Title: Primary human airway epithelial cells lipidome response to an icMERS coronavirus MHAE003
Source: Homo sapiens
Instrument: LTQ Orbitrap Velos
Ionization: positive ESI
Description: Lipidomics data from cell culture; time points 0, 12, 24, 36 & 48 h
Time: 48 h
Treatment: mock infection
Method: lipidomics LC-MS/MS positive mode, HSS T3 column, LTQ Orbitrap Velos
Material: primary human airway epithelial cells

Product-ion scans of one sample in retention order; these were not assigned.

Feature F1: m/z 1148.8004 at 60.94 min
No.;MZ;Height
1;1131.391;232
2;1117.434;959
3;1113.369;289
4;1089.138;168
5;1063.726;173
6;1038.648;199
7;1037.135;999
8;994.159;237
9;986.972;182
10;963.000;238
11;868.126;535
12;863.735;888
13;774.703;371
14;704.890;283
15;662.987;467
16;644.862;169
17;644.048;372
18;626.525;235
19;616.461;311
20;605.949;223
21;601.026;263
22;561.675;152
23;560.506;286
24;481.357;533
25;447.420;206
26;442.944;195
27;437.727;169
28;337.336;153

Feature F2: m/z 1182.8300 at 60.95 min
No.;MZ;Height
1;1165.302;333
2;1164.323;136
3;1155.561;142
4;1146.570;129
5;1141.361;99
6;1107.424;93
7;1071.244;116
8;1021.184;318
9;1020.523;302
10;959.388;140
11;941.883;97
12;935.932;73
13;898.117;176
14;858.204;267
15;856.997;138
16;849.959;101
17;840.944;104
18;814.990;90
19;772.383;119
20;697.618;104
21;696.998;306
22;695.966;999
23;580.636;306
24;578.710;81
25;560.793;103
26;557.607;59
27;523.688;109
28;480.085;108

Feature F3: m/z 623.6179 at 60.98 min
No.;MZ;Height
1;606.861;150
2;605.832;817
3;604.818;541
4;567.544;844
5;566.506;46
6;565.752;999
7;511.475;78
8;341.665;52
9;340.669;74

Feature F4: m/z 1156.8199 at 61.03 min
No.;MZ;Height
1;1139.432;542
2;1126.046;122
3;1113.060;145
4;1107.400;240
5;1097.026;479
6;1069.298;610
7;1053.716;169
8;1001.005;340
9;995.061;885
10;993.992;598
11;946.066;457
12;901.329;70
13;872.058;400
14;833.010;968
15;821.505;186
16;818.958;275
17;796.119;227
18;670.883;999
19;669.941;943
20;652.864;797
21;639.779;371
22;597.788;211
23;596.817;669
24;595.606;420
25;579.862;104
26;555.855;442
27;547.646;138

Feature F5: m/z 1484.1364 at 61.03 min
No.;MZ;Height
1;1005.213;47
2;981.080;113
3;977.167;145
4;780.963;45
5;754.828;999
6;753.743;63
7;730.830;615
8;729.660;49
9;613.865;132
10;589.906;65
11;392.448;308
12;364.420;93

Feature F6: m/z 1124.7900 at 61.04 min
No.;MZ;Height
1;1107.169;402
2;1093.150;66
3;1072.536;82
4;1069.123;66
5;1027.179;58
6;1013.056;185
7;1012.277;70
8;984.021;71
9;971.448;116
10;800.220;68
11;775.791;55
12;714.757;66
13;660.580;95
14;652.783;63
15;584.224;50
16;567.148;65
17;566.544;59
18;564.605;48
19;563.784;75
20;538.587;80
21;536.502;59
22;534.421;54
23;522.600;999
24;521.430;130
25;519.582;66
26;514.595;47
27;502.517;76
28;495.771;61

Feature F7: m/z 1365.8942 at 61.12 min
No.;MZ;Height
1;1348.371;999
2;1347.482;456
3;1330.412;168
4;1309.527;523
5;1304.734;355
6;1261.221;266
7;1240.903;168
8;1202.810;285
9;1163.399;505
10;1162.029;350
11;1161.096;552
12;1107.180;332
13;1093.966;261
14;1055.971;204
15;1046.402;305
16;1023.427;152
17;1001.030;552
18;1000.078;808
19;932.756;196
20;836.869;223
21;807.870;142
22;799.050;329
23;779.452;361
24;760.690;212
25;738.859;235
26;709.779;145
27;656.879;802
28;606.094;233

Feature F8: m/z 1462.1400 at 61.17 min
No.;MZ;Height
1;983.076;184
2;982.138;247
3;980.928;69
4;955.250;85
5;732.824;665
6;731.805;999
7;730.839;615
8;729.926;67
9;713.895;71
10;591.788;82
11;590.786;218
12;589.826;91
13;392.463;430
14;367.448;61
15;364.441;78
16;340.392;79

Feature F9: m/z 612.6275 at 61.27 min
No.;MZ;Height
1;595.587;62
2;594.826;999
3;578.867;69
4;566.790;89
5;552.808;79
6;538.789;53
7;524.777;54
8;510.739;58
9;496.693;92
10;482.682;114
11;468.656;48
12;454.650;144
13;450.670;45
14;436.717;63

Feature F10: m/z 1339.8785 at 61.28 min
No.;MZ;Height
1;1322.855;564
2;1304.535;612
3;1280.408;349
4;1279.134;171
5;1228.417;374
6;1146.227;218
7;1119.287;196
8;1056.187;561
9;975.263;774
10;971.115;599
11;914.607;319
12;872.872;531
13;815.017;244
14;796.491;267
15;775.746;466
16;774.964;969
17;774.098;330
18;772.944;999
19;764.700;312
20;751.605;352
21;746.580;327
22;745.016;228
23;733.768;522
24;724.847;197
25;706.481;425
26;647.361;310
27;605.678;338
28;568.715;324

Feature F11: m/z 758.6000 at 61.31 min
No.;MZ;Height
1;740.845;548
2;739.918;114
3;617.832;100
4;420.514;236
5;419.500;371
6;418.466;223
7;392.470;517
8;391.445;999
9;390.450;651
10;341.406;43
11;184.172;468

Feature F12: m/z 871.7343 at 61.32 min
No.;MZ;Height
1;854.075;161
2;813.857;48
3;812.003;54
4;686.819;999
5;685.869;93

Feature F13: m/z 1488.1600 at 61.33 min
No.;MZ;Height
1;1470.781;86
2;1009.214;302
3;1008.113;254
4;981.190;246
5;980.324;76
6;979.209;56
7;954.134;72
8;758.916;611
9;757.872;999
10;756.813;830
11;740.873;70
12;739.986;77
13;732.892;339
14;731.809;994
15;730.877;405
16;730.162;79
17;617.913;77
18;616.865;212
19;615.814;166
20;591.845;177
21;590.838;72
22;589.905;117
23;464.652;56
24;419.473;114
25;393.448;176
26;390.474;505
27;368.424;81
28;340.420;70

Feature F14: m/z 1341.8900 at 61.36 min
No.;MZ;Height
1;1324.500;71
2;1304.710;135
3;1298.331;85
4;1264.158;161
5;1178.807;92
6;1114.149;112
7;1077.072;116
8;1075.292;93
9;1062.358;158
10;1054.485;135
11;1025.188;101
12;934.932;72
13;822.045;120
14;776.935;189
15;776.060;190
16;774.944;999
17;773.848;87
18;773.220;98
19;750.766;85
20;748.994;256
21;747.965;169
22;746.938;71
23;696.948;85
24;683.950;78
25;638.618;96
26;594.857;93
27;568.894;97
28;543.494;127

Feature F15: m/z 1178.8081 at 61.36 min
No.;MZ;Height
1;1161.181;296
2;1044.333;70
3;1017.904;189
4;1017.034;999
5;1016.121;270
6;1015.065;206
7;894.283;50
8;884.448;53
9;734.942;113
10;703.827;72
11;693.012;193
12;601.764;108
13;592.681;54
14;569.961;80
15;568.353;65
16;546.425;53
17;529.437;127
18;466.531;63

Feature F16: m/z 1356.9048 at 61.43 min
No.;MZ;Height
1;1340.135;875
2;1310.041;97
3;1299.448;262
4;1269.828;164
5;1200.338;166
6;1075.313;59
7;1024.274;130
8;1019.944;66
9;993.249;212
10;989.051;80
11;982.137;100
12;862.770;54
13;789.920;999
14;788.971;551
15;788.067;66
16;774.936;678
17;761.023;109
18;749.971;105
19;746.915;424
20;745.689;71
21;744.802;68
22;717.427;87
23;699.873;190
24;598.109;163
25;596.837;54
26;551.679;141
27;345.196;76
28;316.163;108

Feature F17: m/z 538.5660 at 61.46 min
No.;MZ;Height
1;520.544;321
2;508.546;150
3;419.852;55
4;323.331;41
5;301.058;53
6;299.062;52
7;267.268;917
8;239.237;999
9;183.174;77
10;149.045;40
11;109.101;44
12;95.085;54

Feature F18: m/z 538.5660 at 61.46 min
No.;MZ;Height
1;521.441;592
2;520.756;999
3;519.834;80
4;508.765;133
5;505.162;170
6;503.773;243
7;492.771;53
8;480.728;106
9;281.349;45
10;268.307;47

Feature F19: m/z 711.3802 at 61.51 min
No.;MZ;Height
1;694.613;999
2;693.947;904
3;692.985;922
4;675.874;73
5;674.904;79
6;666.866;113
7;665.869;212
8;655.752;236
9;654.855;55
10;653.811;62
11;652.840;109
12;651.754;50
13;613.935;77
14;612.760;186
15;591.822;94
16;590.795;161
17;587.737;97
18;586.852;161
19;580.858;60
20;577.777;77
21;566.895;73
22;565.880;63
23;468.745;52
24;454.723;54
25;442.519;64
26;411.455;61
27;370.667;100
28;340.211;383

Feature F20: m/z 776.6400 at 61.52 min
No.;MZ;Height
1;733.794;79
2;652.797;999
3;186.114;46
4;185.089;177
5;184.099;706

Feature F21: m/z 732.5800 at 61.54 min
No.;MZ;Height
1;591.571;53
2;394.299;40
3;393.296;66
4;368.324;54
5;341.295;259
6;340.293;474
7;339.289;324
8;184.073;999

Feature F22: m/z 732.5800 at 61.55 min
No.;MZ;Height
1;714.806;168
2;713.799;269
3;591.776;590
4;394.463;318
5;393.448;999
6;392.471;820
7;365.427;106
8;364.402;120
9;184.139;67

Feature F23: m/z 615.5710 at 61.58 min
No.;MZ;Height
1;598.782;50
2;597.754;999
3;596.790;514
4;580.848;55
5;579.754;56
6;559.641;75
7;557.817;77
8;541.778;49
9;484.716;48
10;470.670;65
11;469.804;51
12;333.366;85
13;279.315;199

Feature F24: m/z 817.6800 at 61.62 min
No.;MZ;Height
1;799.982;349
2;632.809;999
3;632.130;100
4;186.183;64
5;185.199;88
6;184.214;994

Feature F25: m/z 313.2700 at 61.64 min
No.;MZ;Height
1;254.714;59
2;237.258;64
3;222.176;54
4;221.263;833
5;179.225;57
6;153.081;82
7;139.110;243
8;137.872;77
9;137.169;631
10;121.163;47
11;111.123;361
12;103.140;124
13;81.117;999
14;69.100;234

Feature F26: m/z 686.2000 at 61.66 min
No.;MZ;Height
1;431.087;397
2;430.089;201
3;429.088;222
4;361.025;937
5;360.029;585
6;359.028;999
7;357.067;527
8;356.070;321
9;355.069;521
10;343.015;380
11;342.018;245
12;341.017;392
13;301.059;104
14;299.061;203
15;287.006;123
16;286.009;101
17;285.009;249
18;281.051;100
19;241.091;99
20;239.095;315
21;227.039;122
22;226.043;128
23;225.043;462
24;223.077;137
25;222.085;116
26;221.084;493
27;167.055;192
28;149.045;493

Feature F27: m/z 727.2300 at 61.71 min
No.;MZ;Height
1;710.800;56
2;709.860;610
3;708.807;470
4;683.887;51
5;676.143;44
6;672.751;42
7;671.800;80
8;670.832;199
9;669.955;76
10;668.881;71
11;667.941;84
12;667.005;58
13;628.845;289
14;627.694;999
15;625.846;46
16;609.905;166
17;596.934;353
18;596.007;353
19;595.052;47
20;586.995;88
21;571.887;50
22;475.668;56
23;419.414;52
24;415.765;51
25;390.455;472
26;386.909;42
27;281.329;57
28;253.316;43

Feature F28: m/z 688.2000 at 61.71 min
No.;MZ;Height
1;670.983;52
2;669.888;49
3;433.246;731
4;432.243;762
5;431.263;999
6;430.284;347
7;429.284;190
8;359.223;108
9;358.217;104
10;357.233;200
11;356.254;90
12;355.231;70
13;345.175;71
14;344.154;76
15;343.151;163
16;342.171;73
17;341.158;48

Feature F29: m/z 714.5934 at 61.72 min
No.;MZ;Height
1;697.836;296
2;696.853;999
3;695.881;940
4;685.020;55
5;679.006;223
6;677.948;639
7;658.843;109
8;657.857;101
9;656.821;127
10;655.843;117
11;654.940;72
12;654.047;58
13;627.710;197
14;611.802;68
15;597.846;503
16;596.957;832
17;583.846;139
18;582.914;95
19;573.803;65
20;570.728;57
21;569.792;75
22;568.844;79
23;559.833;53
24;551.765;62
25;541.755;59
26;529.639;56
27;441.522;91
28;309.371;215

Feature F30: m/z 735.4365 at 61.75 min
No.;MZ;Height
1;718.625;597
2;717.959;300
3;716.877;236
4;690.726;343
5;689.704;533
6;679.800;41
7;637.757;163
8;615.810;92
9;594.852;193
10;593.804;891
11;592.841;150
12;591.821;86
13;394.449;49
14;322.148;399
15;184.996;119
16;184.123;999

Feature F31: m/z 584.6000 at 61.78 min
No.;MZ;Height
1;567.858;60
2;566.820;999
3;565.885;104

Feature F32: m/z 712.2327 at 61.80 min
No.;MZ;Height
1;610.547;62
2;352.392;46
3;295.319;175
4;294.315;999
5;266.284;142

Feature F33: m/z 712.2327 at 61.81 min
No.;MZ;Height
1;695.950;992
2;694.921;999
3;681.873;79
4;677.955;779
5;677.030;941
6;667.807;368
7;667.135;88
8;657.775;197
9;656.798;235
10;656.009;126
11;653.780;105
12;652.989;162
13;650.077;93
14;638.789;85
15;628.947;95
16;611.847;135
17;610.881;408
18;609.819;88
19;596.973;130
20;595.968;109
21;581.854;177
22;580.974;79
23;568.794;122
24;551.793;86
25;530.655;81
26;429.455;229
27;368.656;84
28;355.686;101

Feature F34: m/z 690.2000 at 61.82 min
No.;MZ;Height
1;634.445;461
2;633.444;417
3;578.379;379
4;577.378;371
5;435.086;344
6;434.081;324
7;433.085;819
8;432.086;451
9;431.087;425
10;365.024;210
11;364.023;327
12;363.023;999
13;362.025;796
14;361.026;913
15;360.063;286
16;359.064;798
17;358.068;508
18;357.066;612
19;356.071;199
20;345.012;425
21;344.015;255
22;343.015;253
23;301.058;282
24;227.039;320
25;225.041;253
26;223.080;320
27;151.041;237
28;149.045;268

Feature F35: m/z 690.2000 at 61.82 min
No.;MZ;Height
1;672.775;79
2;671.872;47
3;634.654;661
4;633.634;999
5;435.221;225
6;434.227;348
7;433.214;659
8;432.208;378
9;431.235;265
10;430.222;66
11;360.187;41
12;359.141;99
13;358.151;72
14;357.162;94
15;345.141;65
16;344.110;43
17;343.189;63

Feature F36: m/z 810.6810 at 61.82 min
No.;MZ;Height
1;751.583;469
2;627.589;999
3;626.583;138
4;605.545;90
5;264.268;187
6;252.268;46
7;207.998;128
8;184.073;784
9;146.982;380

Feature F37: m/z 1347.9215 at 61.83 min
No.;MZ;Height
1;1330.473;145
2;1329.785;119
3;1290.518;140
4;1235.523;134
5;1232.584;90
6;1216.539;83
7;1189.139;106
8;1145.211;999
9;1133.169;87
10;1083.169;107
11;1073.299;84
12;1057.319;88
13;1042.479;143
14;1010.296;134
15;984.346;115
16;983.113;615
17;982.216;136
18;906.375;95
19;821.094;242
20;800.069;110
21;771.826;160
22;760.568;86
23;743.861;93
24;707.525;94
25;674.955;114
26;658.789;585
27;640.943;232
28;394.703;87

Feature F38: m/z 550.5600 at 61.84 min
No.;MZ;Height
1;533.672;999
2;532.766;510
3;531.769;61
4;522.847;55
5;515.724;71
6;514.864;60
7;494.780;118
8;493.694;43
9;464.933;54
10;123.115;105

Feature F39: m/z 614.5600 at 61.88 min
No.;MZ;Height
1;597.707;228
2;596.801;522
3;595.824;999
4;579.806;270
5;577.828;46
6;483.735;103
7;469.670;186
8;468.724;57
9;413.670;49
10;409.727;47

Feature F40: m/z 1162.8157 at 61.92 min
No.;MZ;Height
1;1145.237;862
2;1116.151;797
3;1086.979;408
4;1085.684;149
5;1001.263;969
6;1000.098;352
7;978.985;269
8;955.163;261
9;939.161;243
10;862.712;161
11;841.790;561
12;838.893;154
13;682.574;215
14;676.937;578
15;675.870;822
16;664.711;321
17;658.972;500
18;657.850;556
19;656.770;999
20;639.832;412
21;604.707;464
22;588.612;451
23;578.699;354
24;559.607;147
25;558.399;209
26;518.497;152
27;452.759;143
28;293.090;211

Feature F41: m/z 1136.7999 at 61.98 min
No.;MZ;Height
1;1119.280;89
2;1105.453;59
3;993.056;70
4;975.100;521
5;974.224;60
6;973.242;102
7;971.286;50
8;813.026;216
9;812.260;88
10;794.879;129
11;650.958;999
12;649.876;570
13;648.893;318
14;634.756;76
15;632.914;800
16;631.897;528
17;630.899;295
18;620.904;61
19;619.915;79
20;618.953;76
21;586.604;44
22;576.547;58
23;575.488;41
24;436.460;42

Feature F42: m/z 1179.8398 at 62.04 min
No.;MZ;Height
1;1163.174;999
2;1157.074;341
3;1149.239;209
4;1123.422;387
5;1120.281;210
6;1107.359;205
7;1069.697;325
8;1026.308;344
9;1018.281;235
10;1016.984;272
11;952.295;206
12;944.901;289
13;915.123;278
14;890.995;268
15;866.904;365
16;806.837;324
17;783.428;356
18;767.832;252
19;754.136;232
20;720.732;355
21;694.969;533
22;692.912;282
23;671.971;248
24;648.474;440
25;621.454;335
26;611.629;314
27;592.719;420
28;568.598;344

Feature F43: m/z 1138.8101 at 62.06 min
No.;MZ;Height
1;1122.008;102
2;1121.208;999
3;1107.549;278
4;1095.004;378
5;1093.391;470
6;1081.030;151
7;1048.087;344
8;1027.149;637
9;1025.072;315
10;1023.653;126
11;975.926;248
12;937.057;266
13;833.100;123
14;827.209;116
15;793.825;173
16;664.079;205
17;652.146;101
18;632.957;143
19;616.959;232
20;604.862;180
21;578.699;120
22;563.430;371
23;554.494;272
24;552.615;195
25;538.596;202
26;478.446;135
27;464.481;208
28;276.333;157

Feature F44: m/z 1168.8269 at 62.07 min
No.;MZ;Height
1;1152.493;111
2;1151.222;268
3;1150.284;117
4;1107.936;196
5;1095.235;197
6;1088.165;379
7;1079.090;155
8;1007.031;923
9;989.093;98
10;845.103;308
11;839.099;122
12;682.815;999
13;681.994;283
14;665.079;130
15;610.643;226
16;587.744;92
17;584.781;96
18;582.510;330
19;578.450;98
20;567.977;111
21;565.364;128
22;564.324;103
23;556.567;156
24;521.711;146
25;468.932;109
26;466.797;184
27;382.012;78
28;280.308;73

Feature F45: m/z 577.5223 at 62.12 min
No.;MZ;Height
1;560.748;314
2;559.787;999
3;558.839;915
4;548.809;45
5;547.805;221
6;546.849;223
7;521.700;52
8;504.706;41
9;503.707;119

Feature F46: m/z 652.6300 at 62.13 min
No.;MZ;Height
1;636.625;201
2;635.618;999
3;634.613;829
4;617.607;142
5;616.604;123
6;597.443;153
7;541.380;81
8;335.331;57
9;319.304;86
10;318.301;236
11;301.293;181
12;300.290;578
13;286.274;70
14;283.283;154
15;282.279;493
16;268.264;63
17;265.256;106
18;264.269;301

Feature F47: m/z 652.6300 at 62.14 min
No.;MZ;Height
1;635.757;127
2;634.891;999
3;616.906;110

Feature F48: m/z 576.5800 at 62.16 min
No.;MZ;Height
1;560.767;239
2;559.811;999
3;558.875;441
4;547.830;177
5;546.854;53
6;503.725;60

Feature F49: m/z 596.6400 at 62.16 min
No.;MZ;Height
1;596.635;999
2;594.617;6
3;579.630;23
4;578.625;60
5;577.613;23
6;560.616;9
7;551.598;6
8;550.594;15
9;368.390;12
10;353.398;8
11;352.395;13
12;341.361;6
13;340.358;26
14;339.346;8
15;338.343;6
16;328.358;16
17;325.367;14
18;324.363;32
19;312.327;24
20;311.315;8
21;310.311;7
22;300.327;18
23;297.335;12
24;296.332;35
25;284.296;7
26;272.296;9
27;269.304;6
28;268.301;18

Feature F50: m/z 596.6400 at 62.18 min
No.;MZ;Height
1;579.954;50
2;578.982;999
3;578.023;362
4;560.972;105
5;550.911;119
6;324.661;56

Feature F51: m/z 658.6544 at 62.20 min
No.;MZ;Height
1;658.659;145
2;310.310;51
3;292.300;258
4;282.279;201
5;264.268;999
6;252.268;118
